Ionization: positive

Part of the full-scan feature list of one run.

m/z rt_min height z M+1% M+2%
125.471 17.94 1.4e1 - - -
111.518 17.94 1.1e1 - - -
262.860 17.95 2.7e1 - - -
127.975 17.95 1.4e1 - - -
112.517 17.95 1.2e1 - - -
219.014 17.95 8.1e0 - - -
140.962 17.96 2.5e1 - - -
176.972 17.96 1.9e1 - - -
109.023 17.96 1.5e1 - - -
199.015 17.96 1.0e1 - - -
102.508 17.96 9.1e0 - - -
410.795 17.96 8.4e0 - - -
304.895 17.97 4.6e1 - - -
110.521 17.97 3.9e1 - - -
494.815 17.97 3.4e1 - - -
183.985 17.97 2.6e1 - - -
492.818 17.97 1.2e1 - - -
195.995 17.98 1.1e1 - - -
148.472 17.98 1.1e1 - - -
597.648 17.99 1.8e1 - - -
217.861 17.99 1.6e1 - - -
569.659 17.99 6.6e0 - - -
276.901 17.99 3.7e1 - - -
145.933 17.99 3.2e1 - - -
238.377 17.99 1.3e1 - - -
111.522 17.99 1.3e1 - - -
185.926 17.99 1.2e1 - - -
478.729 17.99 1.1e1 - - -
426.803 17.99 7.1e0 - - -
171.998 18.00 4.4e1 - - -
247.869 18.00 1.8e1 - - -
225.887 18.00 6.3e0 - - -
184.987 18.01 2.5e1 - - -
180.997 18.01 1.7e1 - - -
158.011 18.01 1.7e1 - - -
296.823 18.01 7.9e0 - - -
117.935 18.02 2.6e1 - - -
129.958 18.02 1.6e1 - - -
318.802 18.03 2.6e1 - - -
361.799 18.03 2.0e1 - - -
597.658 18.03 1.7e1 - - -
301.906 18.03 1.5e1 - - -
570.676 18.03 1.2e1 - - -
377.785 18.03 6.1e0 - - -
494.821 18.04 2.0e1 - - -
332.802 18.04 1.1e1 - - -
156.006 18.05 2.3e1 - - -
270.898 18.05 1.5e1 - - -
160.974 18.05 1.3e1 - - -
143.043 18.05 1.2e1 - - -
455.802 18.05 6.1e0 - - -
112.959 18.05 3.5e1 - - -
110.970 18.05 7.1e0 - - -
136.462 18.06 1.4e1 - - -
376.792 18.06 8.1e0 - - -
218.874 18.07 1.5e1 - - -
134.481 18.07 7.0e0 - - -
199.015 18.07 6.1e0 - - -
260.881 18.08 2.7e1 - - -
507.727 18.09 1.6e1 - - -
152.999 18.09 9.4e0 - - -
171.994 18.10 3.1e1 - - -
364.805 18.10 1.5e1 - - -
117.967 18.10 9.7e0 - - -
238.374 18.10 1.6e1 - - -
165.990 18.10 1.2e1 - - -
404.819 18.10 8.1e0 - - -
105.960 18.10 7.1e0 - - -
108.966 18.10 7.1e0 - - -
318.796 18.11 2.7e1 - - -
554.703 18.11 9.1e0 - - -
103.960 18.11 9.1e0 - - -
115.970 18.12 4.5e1 - - -
264.880 18.12 1.7e1 - - -
361.800 18.12 1.4e1 - - -
597.673 18.12 1.4e1 - - -
118.943 18.12 6.6e0 - - -
144.983 18.13 1.3e1 - - -
102.099 18.13 8.1e0 - - -
126.966 18.14 1.9e1 - - -
244.873 18.15 3.6e1 - - -
256.889 18.15 2.4e1 - - -
153.009 18.15 1.1e1 - - -
318.804 18.16 2.7e1 - - -
242.893 18.16 1.2e1 - - -
109.027 18.16 6.1e0 - - -
247.867 18.16 1.9e1 - - -
525.705 18.16 1.1e1 - - -
149.959 18.17 2.0e1 - - -
241.887 18.18 2.4e1 - - -
100.934 18.19 5.7e0 - - -
275.891 18.20 2.5e1 - - -
131.976 18.20 1.2e1 - - -
242.890 18.20 8.5e0 - - -
185.987 18.21 2.9e1 - - -
276.901 18.21 2.8e1 - - -
464.726 18.21 7.1e0 - - -
183.997 18.21 1.1e1 - - -
236.942 18.21 1.0e1 - - -
112.960 18.22 2.1e1 - - -
156.012 18.22 1.8e1 - - -
597.635 18.22 8.1e0 - - -
195.929 18.22 6.1e0 - - -
145.938 18.23 3.4e1 - - -
259.893 18.23 3.3e1 - - -
171.991 18.24 1.8e1 - - -
140.968 18.24 1.7e1 - - -
480.725 18.24 1.4e1 - - -
581.652 18.24 6.1e0 - - -
143.963 18.25 4.6e1 - - -
149.956 18.25 1.5e1 - - -
184.989 18.26 1.6e1 - - -
293.854 18.26 7.1e0 - - -
159.969 18.27 5.0e1 - - -
118.948 18.27 1.1e1 - - -
108.967 18.28 9.4e0 - - -
103.966 18.30 6.1e0 - - -
114.971 18.31 4.3e1 - - -
305.909 18.31 1.9e1 - - -
131.973 18.31 1.3e1 - - -
135.948 18.32 1.1e1 - - -
108.963 18.32 7.1e0 - - -
287.895 18.32 3.2e1 - - -
338.856 18.33 8.1e0 - - -
159.972 18.35 4.0e1 - - -
193.927 18.35 1.4e1 - - -
241.885 18.37 1.5e1 - - -
144.988 18.37 1.4e1 - - -
102.949 18.37 1.0e1 - - -
140.964 18.38 1.5e1 - - -
480.711 18.39 7.1e0 - - -
107.953 18.39 6.8e0 - - -
102.094 18.40 1.3e1 - - -
453.787 18.40 1.2e1 - - -
144.975 18.40 7.1e0 - - -
234.959 18.40 7.1e0 - - -
193.921 18.41 1.4e1 - - -
363.805 18.42 1.7e1 - - -
406.790 18.43 9.0e0 - - -
126.951 18.43 8.3e0 - - -
202.025 18.43 7.1e0 - - -
100.510 18.43 1.1e1 - - -
115.974 18.44 1.9e1 - - -
135.945 18.44 1.1e1 - - -
126.978 18.44 6.8e0 - - -
118.947 18.45 2.6e1 - - -
117.939 18.45 2.3e1 - - -
101.967 18.45 5.1e0 - - -
111.021 18.46 1.3e1 - - -
241.893 18.47 1.4e1 - - -
406.803 18.47 7.1e0 - - -
125.967 18.48 7.1e0 - - -
186.963 18.49 4.1e1 - - -
100.933 18.49 1.1e1 - - -
155.003 18.49 4.0e1 - - -
107.955 18.49 1.1e1 - - -
141.840 18.49 6.1e0 - - -
453.800 18.50 9.1e0 - - -
241.889 18.51 1.2e1 - - -
102.092 18.52 1.8e1 - - -
137.968 18.52 8.1e0 - - -
184.994 18.52 7.3e0 - - -
106.991 18.52 5.4e0 - - -
114.971 18.53 2.1e1 - - -
201.011 18.53 1.6e1 - - -
158.003 18.53 8.4e0 - - -
277.914 18.53 6.7e0 - - -
218.872 18.54 7.1e0 - - -
217.862 18.54 6.1e0 - - -
414.754 18.54 6.1e0 - - -
287.894 18.54 1.2e1 - - -
163.940 18.55 1.7e1 - - -
101.972 18.56 5.1e0 - - -
156.965 18.57 9.1e0 - - -
140.962 18.57 7.1e0 - - -
276.907 18.59 1.5e1 - - -
118.946 18.62 4.6e1 - - -
184.991 18.62 1.0e1 - - -
143.963 18.63 4.3e1 - - -
160.991 18.63 1.4e1 - - -
117.937 18.64 3.4e1 - - -
146.943 18.64 2.2e1 - - -
142.965 18.65 4.1e1 - - -
107.961 18.66 1.0e1 - - -
185.988 18.67 2.0e1 - - -
102.093 18.67 1.6e1 - - -
182.991 18.68 1.1e1 - - -
135.947 18.69 2.5e1 - - -
100.936 18.70 1.6e1 - - -
258.888 18.71 2.4e1 - - -
263.870 18.71 1.7e1 - - -
163.940 18.71 1.1e1 - - -
159.970 18.72 2.1e1 - - -
102.017 18.74 8.1e0 - - -
179.078 18.74 5.5e0 - - -
135.950 18.75 2.5e1 - - -
142.964 18.76 3.2e1 - - -
241.888 18.76 1.4e1 - - -
145.934 18.77 3.1e1 - - -
112.960 18.78 1.1e1 - - -
